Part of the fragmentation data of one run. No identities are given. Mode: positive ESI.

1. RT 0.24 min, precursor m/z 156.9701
LOW ABUNDANCE (below 5%):
111.0811; 130.0713; 133.9857; 142.9899
LESS ABUNDANT (5-20%):
70.0711; 72.9439; 81.0517; 82.0584; 95.0650; 106.9989; 111.0592
ABUNDANT (above 20% of base peak):
83.0666; 93.0503; 110.0770

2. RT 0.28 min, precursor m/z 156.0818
LOW ABUNDANCE (below 5%):
66.0414; 68.9897; 86.9971
LESS ABUNDANT (5-20%):
81.0516; 95.0666; 105.0079; 111.0613
ABUNDANT (above 20% of base peak):
82.0589; 83.0667; 93.0505; 110.0767

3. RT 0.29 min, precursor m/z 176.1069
LOW ABUNDANCE (below 5%):
68.9880; 71.0749; 86.0661; 87.0513; 96.0487; 98.9828; 101.0150; 113.0158; 119.0250; 131.0242
LESS ABUNDANT (5-20%):
84.9667; 98.0667; 114.0606; 116.0746; 130.1007; 159.0817
ABUNDANT (above 20% of base peak):
70.0720; 113.0765

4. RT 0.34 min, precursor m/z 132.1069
LOW ABUNDANCE (below 5%):
95.0311
LESS ABUNDANT (5-20%):
70.0716; 84.0516; 85.0911; 87.1042
ABUNDANT (above 20% of base peak):
69.0773; 84.0870; 86.1024

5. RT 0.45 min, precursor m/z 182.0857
LOW ABUNDANCE (below 5%):
77.0449; 92.0638; 96.0590; 103.0596; 117.0632; 120.0581; 137.0837; 165.0604
LESS ABUNDANT (5-20%):
105.0501; 107.0548; 109.0708; 118.0700; 147.0495
ABUNDANT (above 20% of base peak):
91.0600; 95.0549; 119.0542; 123.0492; 136.0807

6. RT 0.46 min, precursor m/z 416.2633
LOW ABUNDANCE (below 5%):
190.0963; 208.1077; 276.1877; 305.1436
LESS ABUNDANT (5-20%):
86.1025; 132.1064; 172.0871; 239.1645; 257.1749; 275.1851; 286.1666; 287.1671; 305.1796; 319.1575; 321.1905
ABUNDANT (above 20% of base peak):
285.1693; 303.1803; 304.1827

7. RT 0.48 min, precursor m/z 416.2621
LOW ABUNDANCE (below 5%):
207.1223; 208.1052; 239.1640; 267.1598; 322.1910
LESS ABUNDANT (5-20%):
86.1016; 132.1061; 172.0855; 257.1747; 275.1838; 286.1657; 287.1670; 305.1784; 319.1577; 321.1904
ABUNDANT (above 20% of base peak):
285.1687; 303.1796; 304.1816

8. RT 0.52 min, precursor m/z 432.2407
LESS ABUNDANT (5-20%):
86.1000; 132.1087; 137.0504; 169.1019; 188.0656; 201.0735; 214.0946; 273.1392; 302.1434; 303.1233; 306.1378; 320.1597; 392.1824
ABUNDANT (above 20% of base peak):
206.0739; 224.0842; 301.1427; 319.1563; 337.1666

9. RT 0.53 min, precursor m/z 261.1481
LOW ABUNDANCE (below 5%):
84.0512; 114.0603; 228.1282
LESS ABUNDANT (5-20%):
87.1072; 129.0081; 130.0553; 130.0909; 143.0246; 170.0861; 193.0242; 195.1170; 200.1303; 213.1284; 229.0428; 254.0529
ABUNDANT (above 20% of base peak):
84.0867; 86.1024; 132.1070

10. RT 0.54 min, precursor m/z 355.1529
LOW ABUNDANCE (below 5%):
84.0875; 136.0815; 203.0558; 206.0464
LESS ABUNDANT (5-20%):
87.1053; 110.0754; 126.0595; 133.1097; 138.0592; 144.0703; 168.0698; 186.0818; 204.0911; 219.9963; 238.0085
ABUNDANT (above 20% of base peak):
86.1021; 132.1063; 162.0598

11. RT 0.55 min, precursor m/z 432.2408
ABUNDANT (above 20% of base peak):
127.0929; 129.1083; 137.0505; 169.1017; 188.0664; 201.0733; 206.0770; 224.0851; 272.1492; 273.1300; 301.1417; 302.1275; 303.1222; 319.1588; 320.1613; 323.1599; 337.1670; 392.1823

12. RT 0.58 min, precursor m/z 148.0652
LOW ABUNDANCE (below 5%):
61.0183; 67.0619; 68.9895; 85.0361; 91.0599; 130.0910
LESS ABUNDANT (5-20%):
85.0889; 86.9973; 96.9934; 105.0097
ABUNDANT (above 20% of base peak):
84.0506; 84.0867

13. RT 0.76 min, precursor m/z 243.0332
LOW ABUNDANCE (below 5%):
185.0446
LESS ABUNDANT (5-20%):
116.0545; 116.0779; 120.0862; 144.0483; 163.0635; 172.0117; 199.0434; 200.0070; 218.0166; 219.9952; 226.0427; 236.0273; 238.0036
ABUNDANT (above 20% of base peak):
134.0650; 162.0597; 190.0215; 208.0321

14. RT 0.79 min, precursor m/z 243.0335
LESS ABUNDANT (5-20%):
110.0763; 116.0543; 116.0758; 127.0553; 144.0486; 163.0636; 172.0112; 199.0446; 200.0056; 208.0343; 218.0154; 219.9932; 226.0405; 236.0248
ABUNDANT (above 20% of base peak):
120.0865; 134.0642; 162.0600; 190.0215

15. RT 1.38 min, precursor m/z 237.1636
LESS ABUNDANT (5-20%):
72.0877; 108.0584; 120.0865; 121.0675; 149.0658; 161.9243; 167.9206; 168.9300; 169.9367; 183.9160; 201.9282; 203.9425; 218.9411
ABUNDANT (above 20% of base peak):
107.0546; 198.9345; 216.9440; 220.1356; 234.9545

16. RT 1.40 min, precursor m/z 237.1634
LESS ABUNDANT (5-20%):
72.0876; 84.0864; 103.0574; 108.0563; 110.0750; 129.1074; 130.0698; 167.9220; 168.9315; 183.9189; 186.9404; 198.9339; 201.9296; 220.1390
ABUNDANT (above 20% of base peak):
107.0547; 120.0867; 216.9426; 234.9557

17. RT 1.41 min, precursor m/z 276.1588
LOW ABUNDANCE (below 5%):
119.0546; 134.9472; 164.0317; 213.9264; 218.9429
LESS ABUNDANT (5-20%):
86.1015; 91.0600; 110.0767; 116.0754; 117.0718; 132.1057; 235.9546; 236.9565
ABUNDANT (above 20% of base peak):
136.0805; 198.9348; 216.9448; 234.9551; 252.9645

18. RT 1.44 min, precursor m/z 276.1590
LESS ABUNDANT (5-20%):
84.0511; 86.1014; 91.0599; 116.0764; 132.1071; 143.1237; 189.1278; 213.9269; 217.9426; 218.9426; 234.9209; 235.9593; 236.9562; 252.9644
ABUNDANT (above 20% of base peak):
136.0814; 198.9354; 216.9434; 234.9556

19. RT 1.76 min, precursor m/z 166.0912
LOW ABUNDANCE (below 5%):
95.0567; 102.9739
LESS ABUNDANT (5-20%):
103.0587; 105.0463; 120.0855; 133.9845; 142.9892
ABUNDANT (above 20% of base peak):
84.9657

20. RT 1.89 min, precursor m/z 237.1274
LESS ABUNDANT (5-20%):
103.0602; 105.0756; 107.0540; 121.0704; 149.0661; 166.0907; 167.9200; 168.9323; 169.9364; 183.9177; 203.9427; 204.9462; 213.9266; 216.9456
ABUNDANT (above 20% of base peak):
120.0854; 132.0869; 198.9329; 234.9559

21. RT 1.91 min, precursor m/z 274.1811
LOW ABUNDANCE (below 5%):
72.0869; 107.0551; 116.0772
LESS ABUNDANT (5-20%):
84.9657; 110.0772; 129.1067; 194.9118; 226.9286; 230.9312; 252.9658
ABUNDANT (above 20% of base peak):
198.9341; 216.9446; 234.9552

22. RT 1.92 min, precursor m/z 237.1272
LESS ABUNDANT (5-20%):
103.0594; 105.0761; 107.0545; 121.0700; 121.0876; 131.0535; 133.0866; 149.0636; 166.0906; 168.9293; 183.9159; 200.9321; 203.9415
ABUNDANT (above 20% of base peak):
120.0854; 132.0854; 198.9339; 216.9427; 234.9546

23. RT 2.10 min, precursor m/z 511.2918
LESS ABUNDANT (5-20%):
98.1052; 129.1425; 155.1237; 169.1443; 214.1965; 229.2053; 238.1598; 251.0749; 266.0912; 322.1446; 419.1971; 450.2395; 477.2584; 495.2844
ABUNDANT (above 20% of base peak):
265.0868; 493.2831; 494.2835; 511.2967

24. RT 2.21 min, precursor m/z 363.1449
LOW ABUNDANCE (below 5%):
132.0795; 144.0842; 207.0921; 261.1119
LESS ABUNDANT (5-20%):
86.0415; 86.1041; 140.0751; 150.0609; 205.1027; 232.1145; 233.0997; 279.1184; 305.1006; 306.1002; 338.9224
ABUNDANT (above 20% of base peak):
260.1057; 278.1168; 304.0965

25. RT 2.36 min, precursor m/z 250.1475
LESS ABUNDANT (5-20%):
72.0879; 84.0876; 86.1026; 110.0776; 129.1059; 138.0701; 144.0865; 154.0753; 158.1003; 168.0862; 172.0806; 179.0760; 198.9350; 216.9439; 235.9499; 250.1437
ABUNDANT (above 20% of base peak):
137.0640; 234.9550

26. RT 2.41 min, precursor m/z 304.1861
LESS ABUNDANT (5-20%):
84.0507; 84.0852; 120.0846; 130.0907; 137.1105; 143.0739; 144.1088; 221.0139; 264.2105
ABUNDANT (above 20% of base peak):
74.0667; 85.0359; 86.1025; 100.0819; 110.0669; 125.0658; 132.1062; 145.1027; 146.0869

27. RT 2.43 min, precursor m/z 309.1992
LESS ABUNDANT (5-20%):
84.0871; 86.1028; 110.0779; 120.0853; 130.0912; 156.0830; 220.1866; 221.0135; 222.1735; 239.0275; 257.0361; 262.1964; 265.2121; 267.1930
ABUNDANT (above 20% of base peak):
137.1122; 221.1688; 264.2105; 266.1894

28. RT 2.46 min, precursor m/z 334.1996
LESS ABUNDANT (5-20%):
74.0658; 84.0887; 107.0534; 110.0773; 136.0806; 157.1020; 159.0905; 232.1122; 233.1552; 243.1397; 291.0142
ABUNDANT (above 20% of base peak):
86.1024; 102.0607; 130.0916; 132.1065; 173.0965; 175.1120; 197.1308

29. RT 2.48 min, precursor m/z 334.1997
LESS ABUNDANT (5-20%):
84.0485; 84.0882; 107.0551; 110.0763; 112.0816; 120.0846; 136.0822; 155.0863; 156.0813; 197.1334; 232.1123; 233.1528
ABUNDANT (above 20% of base peak):
86.1026; 102.0594; 130.0913; 132.1072; 173.0970; 175.1142

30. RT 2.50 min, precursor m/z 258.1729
LESS ABUNDANT (5-20%):
101.0776; 110.0769; 112.0917; 170.0655; 198.9343
ABUNDANT (above 20% of base peak):
72.0878; 84.0499; 86.1020; 107.0553; 116.0743; 138.0954; 155.1239; 158.0976; 175.1245; 182.1319; 183.1171; 200.1448; 234.9562

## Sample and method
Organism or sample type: Mus musculus
Mass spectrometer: impact
Material: feces
Extract: 50% methanol
Latitude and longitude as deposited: 32.84 N, 117.26 W
Time: day 17 post-infection
Method: LC-MS C18 positive ESI, maXis Impact
Infection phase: post
Treatment: uninfected control
Health: healthy
Repository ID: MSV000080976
